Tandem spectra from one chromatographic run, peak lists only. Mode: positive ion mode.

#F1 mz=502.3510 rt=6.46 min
109.092,9
133.085,20
177.110,11
221.134,11
227.135,9
265.158,9
273.225,8
291.229,17
292.234,8
359.205,75
441.326,8
485.346,100
485.399,8
486.352,29

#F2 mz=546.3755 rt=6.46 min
121.066,14
133.084,11
177.110,14
221.135,18
253.143,10
291.231,16
317.241,11
335.255,13
379.287,10
403.227,36
404.234,16
527.308,11
529.371,100
530.380,30

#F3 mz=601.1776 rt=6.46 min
105.031,60
133.084,57
149.060,75
164.078,48
234.078,35
261.107,34
291.074,65
323.230,67
365.137,100
366.131,41
381.090,36
589.380,37
596.385,47
597.896,38

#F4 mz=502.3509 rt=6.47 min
133.081,15
165.090,19
177.111,10
209.114,10
247.206,10
271.152,10
291.233,10
335.259,10
359.204,53
360.204,21
407.335,12
485.344,100
486.343,43
487.353,11

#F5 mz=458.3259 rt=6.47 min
121.061,8
133.085,8
143.083,8
201.112,8
209.116,19
247.206,8
291.232,7
315.178,100
316.180,26
317.185,8
434.071,6
441.317,56
442.324,17
456.291,6

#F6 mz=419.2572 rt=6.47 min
105.032,27
107.033,5
117.000,5
135.113,5
149.026,5
163.074,100
164.114,6
229.196,5
241.143,5
320.975,5
367.695,6
401.217,10
417.187,6
417.265,7

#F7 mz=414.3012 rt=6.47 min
92.056,6
119.050,6
121.061,8
161.092,6
163.074,16
166.089,9
177.092,7
209.118,8
271.151,100
272.154,10
273.164,6
397.293,48
398.295,8
405.248,7

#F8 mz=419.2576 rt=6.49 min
105.034,35
112.050,16
149.023,25
162.893,13
163.073,100
172.141,13
177.105,13
198.023,13
202.109,13
311.100,13
330.194,14
401.212,24
403.325,13
417.185,60

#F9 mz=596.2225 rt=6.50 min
105.032,56
149.058,99
150.060,10
163.074,100
164.077,15
193.084,65
194.088,8
221.116,32
222.118,8
341.099,45
342.105,12
369.132,22
399.143,12
415.243,6

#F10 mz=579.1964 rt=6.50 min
105.032,52
106.036,18
133.082,15
149.058,100
163.073,100
164.079,11
193.086,20
194.088,16
239.119,11
341.101,14
399.147,22
480.797,12
576.419,16
577.415,11

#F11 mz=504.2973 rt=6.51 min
118.089,13
133.085,20
177.109,15
220.967,12
221.135,17
243.147,21
257.248,14
359.199,21
407.334,100
408.336,16
424.365,19
460.158,22
485.345,20
502.374,15

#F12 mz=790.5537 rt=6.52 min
128.146,47
165.098,55
235.066,60
274.100,57
293.350,53
526.236,57
579.925,62
594.300,49
623.821,57
625.023,49
706.409,49
707.297,68
773.563,100
788.563,53

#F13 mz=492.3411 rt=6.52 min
107.080,12
133.083,34
163.114,12
323.745,12
392.747,12
397.247,12
398.246,13
483.850,100
484.350,56
484.861,20
486.325,50
486.823,31
489.351,20
490.315,18

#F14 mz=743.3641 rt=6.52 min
97.098,5
107.082,6
125.094,17
245.139,4
263.123,4
365.133,6
377.121,5
401.191,8
483.366,100
484.372,24
503.295,6
685.521,6
729.531,12
730.536,7

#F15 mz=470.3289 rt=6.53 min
133.084,23
141.111,19
177.108,26
232.126,19
370.734,17
373.714,18
461.832,100
462.336,63
462.846,28
464.312,60
464.812,32
465.306,17
468.293,18
468.795,27

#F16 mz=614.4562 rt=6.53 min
105.033,38
133.084,45
175.090,26
177.108,55
221.136,35
249.903,26
263.147,25
271.264,39
337.102,73
415.256,39
510.408,33
597.453,100
598.461,52
612.462,62

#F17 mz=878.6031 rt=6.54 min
133.082,100
163.084,42
174.155,36
199.127,33
252.162,33
284.090,35
365.131,50
399.191,42
422.301,35
515.257,35
576.335,36
588.836,33
861.615,69
863.621,36

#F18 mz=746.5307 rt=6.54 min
93.067,25
97.098,26
133.084,32
147.066,27
183.209,24
184.071,38
247.132,27
429.148,25
483.366,100
484.367,49
704.334,27
729.534,53
731.542,33
744.551,26

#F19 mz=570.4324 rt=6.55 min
221.140,31
233.069,19
239.151,25
243.157,21
265.157,21
283.170,19
331.210,24
337.107,23
371.221,42
551.407,22
552.412,32
553.430,100
554.427,23
568.441,64

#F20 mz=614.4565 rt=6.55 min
133.086,61
177.112,30
221.135,22
232.128,21
271.255,23
309.177,30
327.206,30
337.102,65
415.256,37
595.430,28
597.451,100
598.455,35
599.458,22
612.471,40

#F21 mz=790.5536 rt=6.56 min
117.091,41
133.086,50
134.090,37
177.116,34
315.296,37
446.265,26
528.021,23
577.295,29
761.836,24
773.558,100
774.566,68
775.484,24
775.563,24
788.570,32

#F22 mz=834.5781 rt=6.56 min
125.059,23
133.085,25
194.109,24
207.134,23
281.083,26
285.164,23
335.992,22
427.147,45
428.151,30
628.901,25
662.387,25
809.952,23
817.581,100
818.577,43

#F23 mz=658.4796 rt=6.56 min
117.091,21
133.083,28
177.110,22
221.136,40
265.164,25
337.104,19
365.134,25
459.277,23
470.332,24
482.379,26
637.383,23
641.481,100
642.484,63
656.487,51

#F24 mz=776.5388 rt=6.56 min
177.110,72
221.138,61
257.250,48
265.157,40
301.283,45
353.217,84
397.238,51
591.355,42
759.551,68
760.540,54
761.547,55
763.379,52
773.565,100
774.557,72

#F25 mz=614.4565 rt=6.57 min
133.083,47
177.109,23
221.141,25
265.163,33
315.287,17
316.292,17
337.102,23
338.110,15
415.254,33
533.330,17
582.367,20
597.454,100
598.458,29
612.462,35

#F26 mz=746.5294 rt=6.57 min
117.091,26
133.084,86
177.110,52
221.140,29
272.267,26
309.186,41
365.141,27
427.149,38
483.361,29
558.594,26
729.534,100
730.535,46
731.550,38
744.529,32

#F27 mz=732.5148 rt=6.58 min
117.094,34
133.084,82
143.091,26
177.111,62
257.245,33
265.165,30
271.269,30
309.189,37
353.213,29
715.520,100
716.518,57
717.523,34
729.538,63
730.525,28

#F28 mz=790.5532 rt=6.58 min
133.084,84
160.988,34
255.165,42
261.143,33
265.157,55
325.227,43
353.217,34
397.245,48
419.178,34
738.498,34
744.811,49
773.557,100
774.565,69
775.547,34

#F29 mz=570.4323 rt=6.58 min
133.084,15
177.109,10
221.136,16
227.228,7
265.164,7
313.278,9
371.225,36
372.224,12
551.425,14
552.426,8
553.428,100
554.435,70
555.430,12
560.367,9

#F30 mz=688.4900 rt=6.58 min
133.083,91
177.110,64
178.110,25
213.219,24
221.132,28
315.276,28
365.134,55
366.127,22
503.303,35
671.489,100
672.491,57
681.960,38
685.504,78
686.502,47

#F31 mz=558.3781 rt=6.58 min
133.086,28
163.075,18
175.098,16
261.103,14
458.786,18
461.262,17
473.276,13
549.890,100
550.385,35
550.891,35
552.361,30
552.871,20
555.414,13
556.437,17

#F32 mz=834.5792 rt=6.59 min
107.091,48
111.119,38
126.100,41
133.085,67
227.160,38
227.240,43
357.045,40
372.832,47
412.876,43
425.094,50
475.254,50
679.007,40
817.586,100
818.594,83

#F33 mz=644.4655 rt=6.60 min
133.083,27
177.109,27
221.135,17
222.134,12
257.244,20
315.291,12
365.133,17
459.275,30
561.390,22
562.395,25
627.464,100
628.466,50
641.477,25
642.475,13

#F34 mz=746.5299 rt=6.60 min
133.083,17
168.106,14
177.109,16
221.133,30
265.161,14
346.200,14
365.135,23
397.239,15
663.333,13
729.529,100
730.537,48
741.553,15
744.478,15
744.551,17

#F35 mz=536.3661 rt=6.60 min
105.033,9
133.086,17
177.110,19
183.206,10
246.199,10
315.291,13
320.160,10
436.773,25
527.873,100
528.373,79
528.881,25
530.354,25
530.856,13
533.385,13

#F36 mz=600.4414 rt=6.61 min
117.090,13
133.084,38
177.109,28
221.135,20
257.242,24
261.112,14
301.271,26
365.131,17
415.254,26
495.378,14
502.802,13
583.441,100
584.440,54
585.442,15

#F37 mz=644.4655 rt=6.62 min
133.081,40
149.058,43
177.112,63
221.136,39
365.131,51
429.375,27
459.268,28
546.846,28
561.394,68
562.397,74
627.467,100
628.467,73
641.480,45
642.482,38

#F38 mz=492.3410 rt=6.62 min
133.085,14
333.188,10
384.234,10
392.743,16
393.240,12
395.224,21
395.728,12
483.849,100
484.349,42
484.851,32
485.352,15
486.323,37
486.828,22
489.363,9

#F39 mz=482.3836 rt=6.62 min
105.032,13
133.083,41
155.094,18
175.097,13
177.092,13
177.111,42
199.122,16
221.135,14
271.261,20
283.172,63
284.176,19
465.377,100
466.379,37
467.380,14

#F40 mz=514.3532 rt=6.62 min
133.084,27
177.110,15
414.758,17
417.235,7
417.741,9
495.384,13
497.344,11
505.862,100
506.362,32
506.873,24
508.336,29
508.841,17
509.342,7
512.416,60

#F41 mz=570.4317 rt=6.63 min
133.084,21
177.109,14
221.137,9
271.259,6
315.288,7
371.224,28
372.227,8
509.407,4
553.429,100
554.432,43
555.436,8
568.289,7

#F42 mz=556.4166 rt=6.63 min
133.083,26
213.219,9
221.137,19
257.244,16
283.175,8
301.272,10
371.226,20
372.224,10
539.413,100
540.417,29
541.418,12
549.885,8
553.432,10
554.428,11

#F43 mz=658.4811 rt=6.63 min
133.082,9
177.110,11
221.135,9
265.165,10
271.253,8
309.184,7
315.283,9
353.214,7
381.254,7
441.273,8
459.282,13
641.482,100
642.484,36
643.486,8

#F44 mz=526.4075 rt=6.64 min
133.084,14
177.109,13
221.136,4
227.120,7
271.263,13
283.177,4
315.288,12
327.200,36
328.199,12
466.374,5
494.305,6
509.403,100
510.407,33
511.408,10

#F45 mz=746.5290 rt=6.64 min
133.086,14
177.114,17
183.207,9
355.279,9
371.218,8
547.330,14
631.421,13
646.519,7
649.446,100
650.450,28
729.532,51
730.526,28
731.533,9
744.541,9

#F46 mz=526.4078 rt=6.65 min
133.084,17
177.110,15
221.137,13
227.236,6
265.162,8
271.263,8
315.284,5
327.200,42
328.202,6
509.403,100
510.406,44
511.408,6

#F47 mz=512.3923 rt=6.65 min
133.083,31
177.111,21
183.208,6
221.137,10
243.148,6
257.245,15
258.248,7
301.273,24
327.199,38
414.752,6
495.386,100
496.391,34
505.858,15
509.407,7

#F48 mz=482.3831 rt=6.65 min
133.084,13
177.110,15
195.120,4
221.139,8
271.256,5
283.172,39
284.175,8
315.289,11
465.376,100
466.381,22

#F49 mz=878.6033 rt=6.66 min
129.066,14
133.085,28
175.133,14
177.109,19
178.116,17
265.159,21
271.258,23
311.225,14
397.267,17
781.521,27
861.613,100
862.612,41
874.371,14
876.542,15

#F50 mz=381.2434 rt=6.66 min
133.084,53
146.950,11
169.193,15
177.112,27
195.120,72
227.102,20
257.246,25
294.902,11
302.312,11
317.944,12
323.179,15
343.258,12
363.308,100
364.312,49

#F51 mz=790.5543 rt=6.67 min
133.084,28
177.110,30
221.139,24
309.187,19
315.284,23
353.216,29
591.353,26
675.459,14
689.530,17
693.475,54
694.479,41
773.561,100
774.566,73
775.562,14

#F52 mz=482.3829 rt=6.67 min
133.084,23
141.110,5
177.108,11
183.205,6
221.136,6
239.149,7
243.144,5
265.163,6
283.174,60
377.321,4
465.377,100
466.379,29
467.383,6

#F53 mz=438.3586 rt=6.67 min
133.084,18
177.110,16
221.136,4
239.147,46
240.148,7
421.350,100
422.352,21
423.357,4

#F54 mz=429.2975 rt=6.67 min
127.145,53
133.085,99
134.087,39
144.077,72
166.091,38
177.112,80
188.101,49
221.135,47
279.193,41
307.178,39
327.204,58
329.184,100
353.216,50
419.231,42

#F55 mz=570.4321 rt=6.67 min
133.084,16
177.110,10
183.210,5
221.134,8
271.265,5
283.172,6
315.288,9
371.225,26
372.231,6
553.429,100
554.430,36
555.438,7
568.440,5

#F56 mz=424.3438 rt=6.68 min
113.130,11
133.084,45
177.110,26
178.121,8
239.147,48
240.147,8
257.243,21
301.267,9
318.196,11
318.706,8
363.302,8
387.215,9
407.333,100
408.335,37

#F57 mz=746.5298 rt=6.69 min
133.084,19
177.109,30
221.135,19
265.161,7
271.260,23
283.175,8
315.286,23
353.218,7
441.266,13
547.336,28
548.335,7
729.533,100
730.543,40
731.547,10

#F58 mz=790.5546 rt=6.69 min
105.031,25
111.042,26
177.089,100
201.110,26
273.167,40
377.194,76
401.215,31
473.269,40
577.298,33
601.319,44
705.346,12
773.557,33
774.561,12
777.408,27

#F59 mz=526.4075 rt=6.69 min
133.085,9
177.110,15
183.207,8
221.138,7
271.263,7
315.283,8
316.290,5
327.199,39
328.203,12
465.375,5
507.375,5
509.402,100
510.406,33
511.411,6

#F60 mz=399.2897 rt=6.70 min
81.029,20
100.118,19
105.031,100
111.043,35
135.124,20
177.090,96
178.091,42
201.110,80
202.110,28
203.112,20
228.131,69
255.153,26
273.170,61
274.174,24

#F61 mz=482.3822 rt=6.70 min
133.084,13
177.111,19
183.206,7
195.121,4
221.135,6
239.145,6
271.263,5
283.173,67
284.179,11
315.287,5
465.375,100
466.378,26
467.380,4

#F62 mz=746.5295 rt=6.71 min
127.144,8
133.083,28
177.111,13
221.135,19
271.261,15
309.187,17
315.281,19
417.177,11
547.329,14
548.326,12
597.459,9
729.532,100
730.539,51
731.539,19

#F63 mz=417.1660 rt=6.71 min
105.032,69
111.042,27
123.042,15
129.053,15
177.089,53
257.068,58
273.168,12
275.079,100
276.083,15
277.077,14
329.124,15
347.136,15
379.102,18
385.117,22

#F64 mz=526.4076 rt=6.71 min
133.085,27
177.109,13
183.209,7
221.136,12
222.136,5
315.288,5
327.200,44
328.203,8
509.403,100
510.407,27
512.413,5

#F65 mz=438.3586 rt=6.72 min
133.084,15
177.110,12
183.210,9
195.124,7
221.139,6
239.146,100
240.151,21
417.243,5
421.350,87
422.351,14
423.358,7

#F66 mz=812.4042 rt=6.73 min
105.033,47
111.043,26
177.088,100
201.110,34
273.168,47
377.194,76
401.215,60
473.273,33
577.298,34
601.318,35
602.318,24
777.406,38
778.405,22
795.417,37

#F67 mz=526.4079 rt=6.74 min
133.085,15
177.109,12
221.137,10
265.162,5
315.287,6
327.199,58
328.204,10
509.401,100
510.405,26
511.407,8

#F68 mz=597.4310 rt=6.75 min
127.145,22
133.084,98
177.110,79
184.210,26
221.135,67
222.141,29
227.236,27
265.161,30
266.164,28
271.258,44
310.195,20
315.289,50
415.249,100
416.254,32

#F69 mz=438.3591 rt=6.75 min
133.084,18
134.087,5
177.111,12
221.136,5
239.147,100
240.152,6
421.348,54
422.352,18
423.357,5

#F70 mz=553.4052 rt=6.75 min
117.089,15
127.143,15
133.084,58
161.117,15
177.110,46
183.209,16
221.135,38
265.165,15
283.175,17
315.284,20
353.229,14
371.225,100
372.232,31
527.976,14

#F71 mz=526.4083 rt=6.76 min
133.084,15
177.109,11
221.137,8
271.260,6
315.289,8
327.199,57
328.203,8
509.403,100
510.405,28
511.409,6

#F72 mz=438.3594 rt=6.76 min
133.085,13
177.109,9
239.147,100
240.150,11
421.349,71
422.354,18

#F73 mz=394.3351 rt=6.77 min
133.085,20
149.022,4
151.095,6
177.088,4
177.111,15
195.121,100
196.124,17
377.324,48
378.329,25

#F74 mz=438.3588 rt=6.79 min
133.084,24
177.111,12
195.118,4
221.136,5
239.147,100
240.149,17
271.260,6
421.350,91
422.352,28
423.353,5

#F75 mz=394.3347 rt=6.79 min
133.084,11
177.110,13
195.121,100
196.125,12
377.323,69
378.329,19

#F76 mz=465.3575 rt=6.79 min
127.148,6
133.084,53
134.085,6
177.111,37
178.113,9
183.206,11
195.117,11
221.137,19
239.145,6
271.257,12
283.173,100
284.172,15
315.285,8
421.346,12

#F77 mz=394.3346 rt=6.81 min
127.147,4
133.085,15
177.110,15
195.121,100
196.124,10
377.323,85
378.327,22

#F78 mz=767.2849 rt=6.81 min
105.032,9
177.089,27
269.092,7
278.097,19
361.093,21
379.104,42
380.107,8
518.205,100
518.706,61
519.208,21

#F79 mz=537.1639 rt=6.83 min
109.100,81
127.079,81
163.102,96
199.150,85
222.201,81
241.100,78
249.975,81
270.060,85
278.095,81
353.201,81
494.799,100
511.019,81
533.825,100
534.781,81

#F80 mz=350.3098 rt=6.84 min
99.112,4
105.033,4
111.111,4
113.129,7
127.147,4
133.084,12
151.095,100
152.099,9
235.167,5
333.207,4
333.298,43
334.299,4
341.194,4
342.717,4

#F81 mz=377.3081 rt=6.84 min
107.068,9
123.044,8
127.147,15
129.051,9
133.085,24
137.135,8
151.098,9
177.107,15
183.209,17
195.121,100
196.124,16
335.155,8
357.278,9
369.236,11

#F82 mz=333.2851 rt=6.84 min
105.031,24
106.034,6
133.085,12
137.088,6
149.058,100
150.061,13
151.097,45
152.096,16
183.209,13
209.142,6
294.168,7
317.249,6
325.705,6
331.216,7

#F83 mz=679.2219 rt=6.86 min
337.102,38
338.105,14
365.133,100
366.136,18
367.137,4

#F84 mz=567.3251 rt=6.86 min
133.085,11
177.109,9
183.209,4
221.136,7
265.159,9
271.263,6
315.287,12
353.214,5
371.224,32
509.404,5
553.430,100
554.427,19

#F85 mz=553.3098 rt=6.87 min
133.084,61
177.109,74
183.205,31
221.137,32
265.161,22
271.260,16
272.258,25
283.174,15
315.287,26
327.194,13
371.225,100
372.227,23
373.222,12
509.406,12

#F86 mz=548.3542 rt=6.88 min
130.053,14
201.105,17
273.165,41
274.169,22
313.234,100
314.242,16
329.153,20
331.249,16
337.104,18
401.211,69
402.218,15
513.340,40
531.351,15
548.357,19

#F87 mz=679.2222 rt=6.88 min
337.102,53
338.105,24
365.133,100
366.137,26

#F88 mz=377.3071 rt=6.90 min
107.087,6
127.145,14
133.084,35
143.088,6
151.097,18
189.027,6
195.122,100
196.125,10
197.130,7
227.235,7
251.042,7
278.018,6
337.102,9
364.412,7

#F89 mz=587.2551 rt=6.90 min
111.113,44
124.043,42
166.088,47
177.091,81
178.091,100
204.076,42
222.120,44
269.139,42
273.166,74
281.245,81
288.254,44
305.138,49
439.273,60
513.156,44

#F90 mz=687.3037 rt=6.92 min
97.094,43
111.039,74
112.050,41
177.113,100
178.116,47
183.216,48
215.017,50
344.213,60
372.180,48
481.344,45
505.325,48
506.324,50
651.434,59
683.389,48

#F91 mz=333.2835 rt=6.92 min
92.056,6
105.032,18
107.069,10
119.091,5
133.086,9
149.058,100
150.062,10
151.066,12
151.094,33
163.076,7
188.009,5
237.070,7
265.075,5
313.283,10

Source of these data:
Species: Homo sapiens
MS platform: maXis
Run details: material: skin swab
Project: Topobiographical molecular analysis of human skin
